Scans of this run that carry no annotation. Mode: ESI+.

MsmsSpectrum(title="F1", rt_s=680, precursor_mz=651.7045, productMz=[651.699,467.313,380.251,554.375,583.895,496.334,525.359,117.098,409.263,649.411,612.416,438.288,583.381,467.812,438.796,648.439,496.834,621.418], i=[999,160,130,118,105,99,89,86,84,82,77,72,71,68,67,59,56,56])

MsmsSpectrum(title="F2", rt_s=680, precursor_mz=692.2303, productMz=[692.224,688.722,226.954,688.477,438.288,117.095,216.928,689.466,435.289,563.372,635.418,635.930,525.351,429.284,467.304,432.273,468.302,475.294], i=[999,354,196,169,126,110,92,90,88,86,84,84,78,77,77,75,74,74])

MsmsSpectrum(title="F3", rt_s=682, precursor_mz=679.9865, productMz=[677.409,677.465,677.213,676.964,677.716,678.411,496.336,676.451,467.310,438.785,438.311,554.878,612.933,525.352,380.251,467.811,677.975,493.328], i=[999,540,435,429,326,271,267,189,172,167,156,140,136,134,125,124,117,115])

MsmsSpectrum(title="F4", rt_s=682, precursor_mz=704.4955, productMz=[702.973,87.050,226.951,362.929,158.968,117.097,438.798,690.134,447.299,371.244,691.968,233.178,554.388,690.472,438.292,157.129,525.859,373.239], i=[999,319,233,228,208,207,184,184,171,161,161,155,155,155,152,142,142,136])

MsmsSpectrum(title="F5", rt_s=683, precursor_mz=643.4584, productMz=[640.405,640.916,641.419,409.266,496.338,438.292,158.970,380.257,389.253,218.925,424.274,583.906,467.309,244.164,177.119,453.296,468.319,525.361], i=[999,859,490,268,268,259,226,222,215,200,191,191,190,160,151,151,150,146])

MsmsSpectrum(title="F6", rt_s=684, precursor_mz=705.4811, productMz=[703.230,703.482,702.977,703.732,87.050,226.958,692.476,525.355,703.979,690.464,203.132,688.490,435.307,687.967,525.865,371.245,496.329,591.366], i=[999,837,699,363,272,217,149,106,103,103,95,92,90,89,86,85,81,79])

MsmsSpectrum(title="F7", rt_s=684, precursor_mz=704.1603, productMz=[226.956,87.049,467.313,554.384,117.097,496.337,81.036,417.253,447.296,438.291,203.135,175.133,216.930,261.169,555.373,158.969,688.215,341.203], i=[999,689,454,382,351,329,321,317,303,301,279,262,256,238,230,226,226,224])

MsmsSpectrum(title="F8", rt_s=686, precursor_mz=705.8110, productMz=[705.801,703.226,703.479,703.730,702.974,87.051,703.975,226.956,692.215,186.128,475.293,612.411,510.327,554.374,692.474,704.239,583.400,641.434], i=[999,511,465,309,275,205,154,118,89,88,69,67,65,63,61,60,60,59])

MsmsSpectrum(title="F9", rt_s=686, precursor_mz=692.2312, productMz=[688.716,467.313,679.461,689.435,688.473,233.175,577.377,583.396,226.958,460.301,402.262,688.962,157.127,525.350,583.888,438.290,511.341,158.968], i=[999,767,701,658,600,546,542,523,507,507,469,469,465,457,457,453,446,434])

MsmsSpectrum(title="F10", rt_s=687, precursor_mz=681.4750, productMz=[679.462,677.970,467.315,496.333,583.385,380.242,447.297,438.287,525.355,641.936,453.798,584.384,678.402,497.319,612.423,642.429,554.876,158.971], i=[999,747,655,655,626,585,572,556,556,547,523,514,510,456,456,456,452,448])

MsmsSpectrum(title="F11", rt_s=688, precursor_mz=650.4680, productMz=[647.431,496.323,525.356,648.430,467.311,438.295,158.970,525.851,583.387,646.935,409.768,438.790,647.754,554.370,108.091,226.955,447.296,176.069], i=[999,780,740,680,647,604,551,431,408,372,368,365,365,362,359,352,329,319])

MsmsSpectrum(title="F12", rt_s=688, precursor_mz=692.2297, productMz=[692.220,688.723,226.953,689.461,554.376,688.971,525.353,117.095,216.925,467.309,583.392,688.470,439.286,688.225,525.859,690.444,496.831,409.274], i=[999,243,137,135,133,123,115,110,108,95,85,76,74,74,73,72,71,68])

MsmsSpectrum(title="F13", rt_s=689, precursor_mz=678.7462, productMz=[677.209,676.964,496.334,525.353,554.374,467.312,447.293,438.283,380.250,547.370,389.247,583.391,381.252,186.126,351.226,555.365,175.135,371.243], i=[999,599,247,245,243,223,209,198,162,161,159,156,155,154,154,154,151,147])

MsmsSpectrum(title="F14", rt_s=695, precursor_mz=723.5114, productMz=[87.050,226.957,117.096,216.926,709.484,709.817,721.491,505.328,203.133,720.477,145.092,417.269,720.768,721.987,157.129,380.752,511.337], i=[999,953,646,512,508,424,390,382,374,348,344,340,336,336,332,332,327])

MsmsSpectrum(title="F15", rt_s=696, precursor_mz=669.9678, productMz=[666.462,226.955,666.711,667.109,158.971,666.206,666.965,666.784,496.337,583.403,216.927,475.309,667.782,467.315,433.281,90.984,526.352,157.128], i=[999,737,687,351,324,295,282,239,227,214,195,189,181,176,164,162,162,155])

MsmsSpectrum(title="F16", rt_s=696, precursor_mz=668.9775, productMz=[666.210,226.956,666.460,666.711,665.955,666.782,667.436,666.961,158.969,90.983,467.305,667.209,667.130,203.130,562.373,431.276,554.877,409.268], i=[999,787,705,605,524,299,289,266,204,138,116,114,110,108,105,102,101,99])

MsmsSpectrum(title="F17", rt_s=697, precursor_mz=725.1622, productMz=[87.051,226.957,200.127,554.371,261.173,175.140,341.200,319.215,423.270,710.117,710.236,438.297,133.090,216.927,380.257,679.470,439.277,90.983], i=[999,374,340,328,304,257,242,240,230,230,228,220,218,215,213,211,208,203])

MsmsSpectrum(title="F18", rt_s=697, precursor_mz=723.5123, productMz=[226.956,87.049,203.133,216.926,117.097,721.487,175.136,200.123,533.342,158.969,417.261,709.489,233.179,452.288,229.146,258.169,720.464,612.418], i=[999,713,554,533,501,453,326,294,281,257,257,246,239,236,225,225,225,223])

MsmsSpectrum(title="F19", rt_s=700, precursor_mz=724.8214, productMz=[724.816,87.049,226.957,117.095,721.491,158.970,203.135,706.477,709.488,216.927,467.314,380.246,642.400,90.984,365.230,709.734,481.309,115.081], i=[999,310,169,124,104,91,76,72,70,67,62,55,50,48,48,48,47,46])

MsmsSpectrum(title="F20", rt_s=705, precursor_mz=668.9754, productMz=[666.206,666.459,665.958,666.711,226.957,666.961,667.450,158.968,496.331,438.790,667.209,667.112,467.308,525.854,409.769,533.347,612.916,620.412], i=[999,900,840,588,509,463,203,172,146,133,128,117,109,92,90,86,75,69])

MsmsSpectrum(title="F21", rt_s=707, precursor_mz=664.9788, productMz=[226.955,158.968,496.330,438.294,663.424,554.880,525.353,554.368,612.408,467.314,525.856,380.245,563.368,612.920,661.792,409.264,186.129,389.257], i=[999,898,879,649,615,495,492,480,473,470,412,397,369,360,338,326,323,317])

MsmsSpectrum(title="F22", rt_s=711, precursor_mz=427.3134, productMz=[427.307,226.958,158.968,90.980], i=[999,112,102,61])

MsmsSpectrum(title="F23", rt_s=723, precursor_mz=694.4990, productMz=[226.955,216.929,496.339,554.874,691.454,380.249,692.469,389.258,158.971,692.236,525.368,497.330,87.048,186.128,679.460,554.377,691.715,454.982], i=[999,442,440,400,376,355,317,308,303,296,293,291,282,274,272,263,249,239])

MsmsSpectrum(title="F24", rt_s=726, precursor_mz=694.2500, productMz=[226.955,692.486,158.968,216.925,505.341,467.815,409.262,496.325,525.356,691.984,417.270,691.448,438.295,583.878,115.080,329.199,554.382,554.872], i=[999,771,763,665,528,501,494,479,475,425,406,403,388,357,350,330,330,323])

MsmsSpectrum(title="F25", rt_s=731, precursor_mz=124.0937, productMz=[124.092,83.066,122.102,121.093,107.067,106.070,84.070,77.045,84.050,105.048], i=[999,339,267,88,86,72,36,28,24,23])

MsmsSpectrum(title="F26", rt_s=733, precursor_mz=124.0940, productMz=[124.092,122.102,83.067,107.066,106.071,121.093,79.061], i=[999,202,191,96,94,40,36])

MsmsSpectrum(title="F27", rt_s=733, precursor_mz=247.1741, productMz=[124.092,148.092,165.118,107.066,125.095,189.117,83.067,149.094], i=[999,240,105,81,58,43,37,25])

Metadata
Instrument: impact
Sample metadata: run type: blank; method: LC-MS C18 positive ESI, maXis Impact
Repository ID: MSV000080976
